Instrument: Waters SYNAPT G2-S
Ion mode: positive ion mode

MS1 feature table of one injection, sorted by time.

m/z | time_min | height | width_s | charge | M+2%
333.328 | 23.55 | 8.1e2 | 28 | - | -
290.882 | 23.58 | 4.6e2 | 7 | - | -
848.166 | 23.59 | 6.2e2 | 9 | 1 | -
853.164 | 23.64 | 8.5e2 | 10 | - | -
291.219 | 23.64 | 4.7e2 | 3 | - | -
874.139 | 23.65 | 7.0e2 | 2 | - | -
887.152 | 23.65 | 7.8e2 | 1 | - | -
325.350 | 23.66 | 5.1e2 | 9 | - | -
290.882 | 23.66 | 6.5e2 | 2 | - | -
320.234 | 23.66 | 5.2e2 | 1 | - | -
279.274 | 23.66 | 1.0e3 | 12 | - | -
270.310 | 23.68 | 5.0e2 | 6 | - | -
335.272 | 23.68 | 4.5e2 | 5 | - | -
290.883 | 23.69 | 5.2e2 | 5 | - | -
851.147 | 23.69 | 4.8e2 | 5 | - | -
305.886 | 23.69 | 4.6e2 | 1 | 3 | -
329.243 | 23.70 | 8.4e2 | 15 | - | -
853.167 | 23.71 | 7.5e2 | 2 | - | -
836.136 | 23.71 | 5.7e2 | 3 | - | -
331.206 | 23.73 | 5.2e2 | 2 | - | -
325.352 | 23.74 | 4.9e2 | 1 | - | -
503.311 | 23.75 | 7.9e2 | 7 | - | -
291.217 | 23.75 | 4.9e2 | 3 | - | -
337.351 | 23.77 | 1.3e3 | 62 | - | -
290.883 | 23.79 | 7.1e2 | 5 | - | -
256.959 | 23.81 | 8.6e2 | 19 | - | -
852.168 | 23.82 | 9.8e2 | 1 | 1 | -
503.412 | 23.83 | 4.6e2 | 7 | - | -
256.959 | 23.89 | 6.8e2 | 10 | - | -
306.223 | 23.89 | 4.9e2 | 1 | - | -
526.423 | 23.89 | 4.5e2 | 2 | - | -
838.149 | 23.90 | 1.1e3 | 1 | - | -
299.336 | 23.90 | 5.4e2 | 2 | - | -
889.163 | 23.90 | 4.9e2 | 3 | - | -
853.162 | 23.91 | 5.7e2 | 7 | - | -
320.233 | 23.92 | 4.9e2 | 2 | - | -
664.447 | 23.94 | 4.5e2 | 5 | 1 | -
59.060 | 23.95 | 5.5e2 | 32 | - | -
889.165 | 23.95 | 6.9e2 | 2 | - | -
836.130 | 23.98 | 5.7e2 | 12 | - | -
